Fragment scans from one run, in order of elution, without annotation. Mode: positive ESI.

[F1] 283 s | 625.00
130.064|122 160.073|262 198.092|155 199.099|363 200.071|116 207.066|173 214.123|999 215.126|171 243.150|332 289.155|564 290.158|106 296.201|628 297.205|136 323.140|151

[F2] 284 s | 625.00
130.065|98 160.074|151 184.112|111 198.092|161 199.099|373 200.072|102 207.066|121 214.123|999 215.126|166 243.150|184 289.155|307 296.202|609 297.205|132 323.140|141

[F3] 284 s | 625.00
130.064|73 160.074|84 184.112|111 198.092|160 199.099|379 200.072|72 200.144|90 207.066|83 214.123|999 215.126|159 289.155|120 296.202|619 297.205|132 323.140|139

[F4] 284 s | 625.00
130.064|75 144.045|78 160.075|61 184.112|107 198.092|155 199.099|372 200.071|80 200.144|80 207.066|78 214.123|999 215.127|160 296.201|629 297.205|136 323.140|184

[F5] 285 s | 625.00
130.065|97 144.045|159 160.076|77 184.112|104 198.092|156 199.099|360 200.071|148 207.066|97 214.123|999 215.126|157 250.123|80 296.201|637 297.205|135 323.139|263

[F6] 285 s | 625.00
130.064|140 144.045|354 160.075|134 184.112|107 198.091|153 199.099|361 200.071|319 207.065|163 214.123|999 215.126|163 250.123|136 296.201|627 297.205|132 323.139|376

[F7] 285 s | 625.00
130.064|241 144.045|719 160.076|312 184.074|239 199.100|357 200.071|709 207.066|381 214.123|999 215.082|182 250.123|211 296.201|647 323.140|472 369.118|211 562.394|242

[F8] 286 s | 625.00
130.065|450 144.045|820 146.061|390 160.076|804 175.118|415 184.075|680 200.071|986 207.066|999 214.123|621 215.082|582 249.001|399 289.154|393 369.118|505 562.394|745

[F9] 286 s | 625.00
130.066|355 144.045|450 146.061|422 160.076|876 175.118|383 184.075|533 200.072|487 207.067|999 212.143|387 214.123|515 215.083|603 369.118|472 399.199|351 562.395|864

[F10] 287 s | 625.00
117.059|357 130.065|435 146.061|356 160.076|906 175.119|379 184.074|376 207.066|999 212.143|411 214.123|572 215.082|427 316.091|651 369.119|466 383.115|371 562.394|938

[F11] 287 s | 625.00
117.059|275 128.054|271 130.064|300 144.046|227 146.060|224 160.076|628 175.118|235 207.066|584 212.144|354 214.123|457 316.091|999 369.119|258 562.394|782 563.397|228

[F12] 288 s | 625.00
117.059|173 130.065|120 146.061|130 160.076|396 207.066|329 212.144|229 214.123|296 296.201|131 316.091|999 317.094|218 369.118|135 478.144|179 562.394|584 563.397|170

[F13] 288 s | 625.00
117.058|131 118.065|130 130.064|114 145.077|109 160.076|277 207.066|217 212.144|138 214.123|209 250.124|257 316.091|999 317.094|202 478.144|182 562.394|470 563.397|154

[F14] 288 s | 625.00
117.059|156 118.065|324 145.076|355 160.076|274 207.066|212 214.123|207 227.155|172 250.123|583 251.127|130 316.091|999 317.094|209 478.144|169 562.394|429 563.397|127

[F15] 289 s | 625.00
117.059|183 118.066|606 130.065|128 145.076|666 160.077|299 207.066|212 214.123|223 227.155|334 250.124|999 251.127|206 316.091|733 317.094|158 478.144|130 562.395|329

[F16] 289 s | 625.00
91.054|111 117.058|144 118.065|660 145.076|739 160.076|222 206.097|115 207.066|169 214.123|176 227.155|358 250.123|999 251.126|204 316.091|301 516.260|127 562.394|174

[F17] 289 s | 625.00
91.055|112 117.059|122 118.065|708 133.065|106 145.076|807 160.076|165 206.097|122 207.066|146 214.123|180 227.155|395 250.124|999 251.126|188 516.260|154 562.395|110

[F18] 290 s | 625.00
91.054|103 117.058|93 118.066|709 133.065|107 145.077|808 160.076|103 206.097|112 207.066|116 214.124|206 227.155|415 250.123|999 251.127|197 296.201|89 516.260|134

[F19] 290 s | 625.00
91.055|81 117.059|77 118.066|547 133.065|105 145.076|614 206.097|117 207.066|92 207.104|85 214.123|193 227.155|308 250.123|999 251.127|197 296.201|78 516.260|75

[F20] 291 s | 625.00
117.059|63 118.066|370 133.065|106 145.076|418 191.074|70 193.088|65 206.097|124 207.066|92 207.104|88 214.123|147 227.155|215 250.124|999 251.127|202 562.394|65

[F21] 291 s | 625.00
117.059|68 118.066|242 133.065|104 145.076|270 160.076|79 191.074|70 206.097|120 207.066|115 207.104|83 214.123|104 227.155|146 250.123|999 251.127|198 562.394|84

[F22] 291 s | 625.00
117.058|85 118.065|173 133.065|100 145.076|201 160.076|125 206.097|110 207.066|179 207.103|80 214.123|73 227.155|102 250.123|999 251.127|195 516.260|73 562.394|150

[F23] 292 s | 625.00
117.059|158 118.065|134 133.065|101 145.077|148 160.076|236 206.096|98 207.066|379 214.160|116 250.124|999 251.127|190 369.119|121 516.260|184 562.394|289 598.978|95

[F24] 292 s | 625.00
117.058|365 128.053|230 149.024|293 160.076|585 207.066|927 214.159|264 250.124|999 251.127|211 369.119|296 450.294|268 516.260|670 517.264|219 562.393|527 598.978|252

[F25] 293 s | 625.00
117.059|497 128.051|208 149.024|376 160.076|777 207.066|999 214.160|233 250.124|494 318.100|278 369.119|278 450.294|461 516.260|936 517.264|277 562.394|349 598.979|303

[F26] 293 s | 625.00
117.058|544 128.051|280 129.061|222 146.061|223 149.024|488 160.076|882 175.119|242 207.066|999 250.124|338 318.099|319 369.119|327 450.294|622 516.260|763 598.978|352

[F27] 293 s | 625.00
114.093|237 117.058|424 128.052|257 130.064|252 149.024|634 160.076|727 175.118|238 207.066|999 250.123|227 318.098|410 369.119|367 450.294|809 516.261|418 598.978|358

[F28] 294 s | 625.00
114.093|264 117.058|267 128.053|258 149.024|718 156.080|217 160.076|553 175.118|230 207.066|943 235.088|255 318.099|466 369.119|330 450.294|999 451.298|230 598.978|339

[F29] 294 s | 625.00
114.092|209 117.058|140 149.024|550 156.081|209 160.076|300 175.119|154 207.066|705 235.088|210 318.099|339 369.119|252 450.295|999 451.298|235 463.326|150 598.979|244

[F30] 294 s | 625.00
114.091|160 128.056|181 149.024|329 156.081|207 160.076|240 207.066|625 235.088|174 318.098|211 346.102|141 369.118|227 450.294|999 451.297|228 463.326|143 598.978|211

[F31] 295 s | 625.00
114.093|168 130.063|164 149.024|239 156.082|320 160.076|260 175.040|204 207.066|840 233.202|156 346.103|179 369.119|323 391.102|151 450.294|999 451.298|232 598.978|239

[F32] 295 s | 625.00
91.054|146 128.053|173 130.064|136 133.087|150 156.081|330 160.076|239 175.040|283 207.066|999 233.202|197 259.113|153 369.119|395 391.102|222 450.294|605 598.978|222

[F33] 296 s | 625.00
91.054|149 133.087|155 151.123|157 156.081|282 160.076|246 175.040|279 207.066|999 233.202|239 258.104|240 259.111|289 369.118|438 391.100|224 450.293|293 598.977|207

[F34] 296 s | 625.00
91.055|154 128.057|218 130.064|173 156.080|186 160.076|286 175.040|235 175.117|171 207.066|999 233.202|242 258.104|355 259.111|436 369.119|476 391.101|170 598.978|239

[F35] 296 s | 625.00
91.055|157 130.063|202 131.060|154 146.060|187 156.080|151 160.076|320 175.041|195 175.117|177 207.066|999 233.202|165 258.104|341 259.111|435 369.118|519 598.978|241

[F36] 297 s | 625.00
91.054|156 130.065|188 131.061|249 146.061|201 156.080|167 160.076|349 174.056|188 175.117|201 184.074|169 207.066|999 258.104|257 259.111|339 369.118|551 598.979|251

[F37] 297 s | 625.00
91.055|163 128.055|212 130.066|195 131.061|198 146.061|206 156.079|193 160.077|385 167.069|175 174.055|184 175.119|225 207.066|999 259.113|171 369.119|543 598.978|180

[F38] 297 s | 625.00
91.054|191 115.055|183 128.055|212 130.065|178 146.061|206 156.079|279 160.076|397 167.065|186 174.055|211 175.118|233 207.066|999 302.212|349 351.106|171 369.118|559

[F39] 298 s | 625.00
91.055|194 115.054|178 130.066|184 135.081|200 146.061|200 156.079|372 160.076|408 167.066|248 174.055|230 175.118|242 207.066|999 302.212|495 369.118|580 383.114|181

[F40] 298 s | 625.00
91.055|212 115.054|216 130.066|224 135.081|234 146.061|184 156.080|586 160.076|426 167.063|238 174.055|270 175.118|226 207.066|999 302.212|546 369.118|565 383.113|187

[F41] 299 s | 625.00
91.055|194 115.054|207 130.064|215 135.081|242 146.061|193 156.080|627 160.076|371 167.064|246 174.056|361 175.118|239 207.066|999 302.213|322 369.119|559 553.319|207

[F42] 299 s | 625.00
91.054|168 115.054|228 129.069|178 130.064|197 135.082|253 156.079|491 160.076|345 174.056|432 175.118|227 184.075|178 207.066|999 369.118|543 383.115|192 553.321|255

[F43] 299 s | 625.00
115.054|180 130.066|172 135.082|186 156.080|304 160.076|327 174.056|449 175.118|193 207.066|999 261.111|181 369.118|564 383.113|180 413.198|171 450.294|253 553.320|260

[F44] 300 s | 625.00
156.079|167 160.076|323 174.055|313 175.118|191 207.066|999 208.112|224 209.119|180 261.110|196 351.106|165 369.119|635 413.199|169 450.294|331 479.275|336 553.320|203

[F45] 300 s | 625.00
114.092|179 160.077|300 174.056|219 175.118|198 184.075|164 207.066|999 208.112|291 209.119|300 224.144|227 261.111|219 351.108|168 369.119|620 450.294|498 479.273|565

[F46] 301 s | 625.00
114.093|179 130.053|183 160.076|277 175.119|174 207.066|999 208.112|262 209.119|262 224.144|222 261.112|196 364.190|217 369.119|613 450.294|577 479.274|771 480.278|181

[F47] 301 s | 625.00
114.093|187 129.066|164 130.054|213 160.077|260 207.066|999 208.113|179 224.144|164 261.110|187 271.088|173 364.191|312 369.118|563 450.295|515 479.273|963 480.276|235

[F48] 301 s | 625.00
129.066|147 130.053|217 160.076|195 174.056|111 175.118|120 207.066|739 261.110|133 271.089|113 351.107|119 364.191|311 369.119|423 450.295|231 479.274|999 480.278|246

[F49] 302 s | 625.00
129.066|156 130.052|190 147.077|106 160.076|169 175.118|113 207.066|677 261.111|141 318.186|116 346.102|113 364.191|380 365.194|110 369.118|383 479.274|999 480.277|251

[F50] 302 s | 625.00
129.066|163 130.053|204 160.077|245 207.066|887 261.110|177 318.186|150 346.102|879 347.105|204 364.192|468 369.119|502 479.274|999 480.278|228 508.155|244 563.379|155

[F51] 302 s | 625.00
149.024|60 160.076|91 207.066|293 261.109|58 282.103|51 346.101|999 347.105|233 348.102|62 364.191|103 369.119|170 479.274|187 508.154|281 509.157|78 563.378|81

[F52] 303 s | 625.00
160.076|48 207.066|140 282.103|42 331.079|57 346.102|999 347.105|236 348.102|67 369.118|78 508.155|299 509.158|86 563.378|54

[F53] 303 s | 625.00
160.076|43 207.066|129 282.103|55 331.078|74 346.102|999 347.104|195 369.119|69 508.154|373 509.158|107 563.378|40

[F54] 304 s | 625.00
207.066|127 282.104|46 331.078|53 346.101|999 347.104|196 348.101|49 369.119|74 508.155|279 509.158|79

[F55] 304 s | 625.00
207.066|335 208.069|41 282.104|68 331.078|61 346.102|999 347.105|242 348.102|62 351.108|57 369.119|206 508.154|338 509.158|92

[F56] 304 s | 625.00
175.040|61 175.087|64 207.066|722 208.069|87 214.160|63 282.103|80 346.102|999 347.105|219 351.108|140 369.119|462 370.123|77 508.155|318 509.158|87 563.378|60

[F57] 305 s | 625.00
160.076|80 175.040|82 175.087|84 199.136|119 207.066|999 208.069|119 214.160|176 346.102|608 347.104|133 351.108|192 369.118|620 370.122|110 508.154|189 563.378|121

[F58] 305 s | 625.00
160.076|112 175.040|82 184.113|117 199.136|441 207.066|999 208.069|128 214.160|574 215.163|97 346.102|288 351.108|183 369.119|649 370.122|106 508.154|86 563.379|279

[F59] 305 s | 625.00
128.058|73 160.076|105 184.113|212 198.128|112 199.136|758 200.139|123 207.066|569 214.160|999 215.163|171 346.101|84 351.107|94 369.118|358 563.378|389 564.381|116

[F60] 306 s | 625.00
114.093|49 135.082|48 160.076|104 184.074|53 184.113|198 198.129|104 199.136|749 200.140|112 207.066|305 214.160|999 215.163|165 369.119|169 563.379|358 564.382|109

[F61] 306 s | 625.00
149.024|66 160.076|152 184.074|65 184.113|197 198.129|101 199.136|720 200.140|102 207.066|270 214.160|999 215.163|159 369.119|136 383.113|66 563.379|432 564.381|118

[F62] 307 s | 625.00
114.093|135 128.056|156 135.081|146 149.024|181 160.076|334 184.112|203 199.136|710 207.066|488 214.160|999 215.162|147 369.118|208 383.114|128 563.378|764 564.381|216

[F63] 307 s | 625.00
123.081|168 135.081|179 149.024|257 160.076|382 175.118|152 184.075|169 199.136|330 207.066|527 214.160|471 369.119|221 563.378|999 564.382|308 582.233|152 597.347|181

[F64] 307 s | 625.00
114.093|148 117.058|149 123.082|209 149.024|249 160.076|336 184.074|159 207.066|457 214.159|156 226.159|150 369.119|187 376.112|160 563.379|999 564.381|276 597.347|216

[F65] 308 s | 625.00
117.059|179 123.081|195 130.064|166 149.024|302 160.076|341 207.066|496 226.160|231 257.104|197 369.118|170 376.112|165 450.295|170 563.378|999 564.381|299 597.346|207

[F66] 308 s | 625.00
117.059|218 123.081|182 128.053|171 149.024|309 160.076|380 184.074|178 207.066|529 226.159|238 257.105|288 286.133|200 369.119|189 450.293|254 563.378|999 564.381|285

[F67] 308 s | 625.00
117.058|250 130.066|222 149.024|342 160.076|495 207.066|557 226.159|217 256.100|230 257.106|479 284.119|218 286.134|404 369.118|232 450.294|469 563.378|999 564.381|294

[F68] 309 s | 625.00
130.064|306 149.024|302 160.076|712 207.066|685 256.100|452 257.107|899 258.112|292 284.119|426 286.135|789 334.147|303 369.119|310 450.294|838 563.378|999 564.382|288

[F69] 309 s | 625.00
130.066|229 160.075|579 169.077|220 171.093|244 184.074|237 207.066|469 256.100|502 257.107|999 258.112|307 284.119|543 286.134|651 334.148|344 450.294|655 563.378|655

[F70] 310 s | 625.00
160.075|477 171.093|249 185.120|426 207.066|350 214.160|474 226.159|227 256.100|475 257.107|999 258.112|294 284.119|790 286.134|470 334.148|248 450.294|368 563.378|500

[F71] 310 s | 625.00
154.065|210 160.076|389 171.093|275 185.120|887 207.066|287 214.160|880 226.160|298 256.100|450 257.108|999 258.112|284 284.119|909 285.121|202 286.134|272 563.378|349

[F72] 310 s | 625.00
154.066|187 160.076|287 171.093|212 185.120|985 207.066|211 214.160|999 215.163|175 226.160|240 256.100|397 257.107|829 258.112|248 284.119|772 285.122|176 563.379|172

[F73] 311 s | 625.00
154.066|192 160.076|270 170.096|175 171.093|222 185.120|973 186.124|148 207.066|228 214.160|999 215.163|155 226.160|264 256.101|404 257.108|834 258.113|240 284.119|646

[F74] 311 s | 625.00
130.064|167 154.066|234 160.076|357 170.097|157 171.094|260 185.121|895 207.066|340 214.160|943 226.159|408 256.100|466 257.108|999 258.112|280 284.119|629 463.325|172

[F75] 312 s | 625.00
130.065|168 154.066|212 160.076|434 171.093|239 185.120|551 207.067|425 210.130|210 214.160|622 226.160|664 256.100|451 257.107|999 258.112|296 284.119|450 369.120|186

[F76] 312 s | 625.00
114.093|271 160.076|590 171.093|260 185.121|348 196.112|286 207.066|645 210.129|314 214.160|496 226.160|999 256.100|479 257.107|993 258.113|285 284.118|351 369.119|277

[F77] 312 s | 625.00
114.093|389 160.076|677 196.112|308 207.066|750 210.130|312 214.159|385 226.160|999 238.160|270 256.101|335 257.107|708 277.142|310 312.115|284 369.119|357 563.378|403

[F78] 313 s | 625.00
114.093|473 160.076|619 198.128|355 207.066|761 214.160|594 226.160|999 238.160|314 257.107|466 277.142|344 292.229|368 298.218|340 310.239|330 369.120|345 563.378|737

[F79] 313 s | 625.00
114.092|458 160.077|616 198.128|656 199.135|391 207.066|782 214.160|906 224.144|354 226.160|856 277.141|334 292.227|683 298.218|349 310.239|663 369.119|327 563.378|999

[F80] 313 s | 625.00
114.093|359 160.076|496 198.128|688 199.135|411 207.066|656 214.160|999 224.144|370 226.159|666 292.228|819 298.217|378 310.238|736 331.210|313 369.119|311 563.378|807

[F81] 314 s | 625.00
114.092|381 160.076|556 198.128|648 199.134|392 207.066|854 214.159|999 224.144|373 226.159|622 292.228|726 298.217|480 310.238|662 331.210|349 369.119|353 563.377|845

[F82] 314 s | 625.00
114.093|357 160.076|665 198.129|448 207.066|972 214.160|712 226.158|602 292.228|421 298.218|532 302.162|544 310.238|382 331.210|354 369.119|375 450.244|393 563.378|999

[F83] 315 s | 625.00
114.092|326 130.065|329 160.075|652 184.074|399 207.066|949 214.159|371 226.156|531 298.216|544 302.162|999 331.209|408 369.119|360 450.243|434 563.378|976 564.381|296

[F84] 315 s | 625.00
114.093|277 130.065|292 144.071|234 160.075|543 184.074|401 207.066|822 226.156|535 298.217|501 302.162|999 331.210|450 369.119|272 431.220|284 450.244|312 563.379|689

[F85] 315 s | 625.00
114.093|324 130.065|317 144.072|364 160.075|729 184.074|434 207.066|983 226.156|999 257.106|303 263.082|332 298.217|472 302.161|893 308.222|373 331.209|786 563.378|493

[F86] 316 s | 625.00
144.072|334 160.074|605 184.074|391 207.066|776 224.144|278 226.156|999 257.106|322 262.075|293 263.082|374 290.212|651 302.162|415 308.223|943 331.210|865 369.118|284

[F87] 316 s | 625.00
144.072|190 160.074|315 184.074|236 207.066|396 214.160|199 226.156|489 262.074|206 263.082|220 290.212|621 308.223|999 309.226|190 331.210|484 369.119|170 376.112|263

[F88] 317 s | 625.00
160.075|226 184.074|205 207.066|282 214.159|147 226.157|301 262.074|150 263.081|153 290.212|657 308.223|999 309.226|187 331.210|411 369.119|137 376.111|239 415.195|233

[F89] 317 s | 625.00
104.108|139 160.075|230 184.074|254 207.066|277 214.159|165 226.158|319 262.075|134 290.213|651 308.223|999 309.226|173 331.209|519 376.112|279 415.195|428 570.341|152

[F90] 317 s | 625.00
160.076|371 184.074|395 207.066|438 210.129|232 214.159|274 226.160|664 290.212|646 308.223|996 331.210|999 369.120|244 376.111|383 413.200|230 415.195|809 570.341|238

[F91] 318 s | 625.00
160.076|334 184.074|344 207.066|394 210.130|268 211.136|234 214.160|200 226.159|640 246.079|195 290.212|245 308.223|348 331.209|999 376.112|221 413.198|198 415.194|508

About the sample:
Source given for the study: cover crops
Study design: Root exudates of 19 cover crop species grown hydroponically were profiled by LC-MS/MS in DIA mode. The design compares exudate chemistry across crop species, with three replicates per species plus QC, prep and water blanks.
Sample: material: root exudate; setting: hydroponic; method: UPLC T3 column, positive mode, Q-TOF DIA
Title: CoverCrop RootExudates LCMS/MS DIA
Tags: cover crops, root exudates
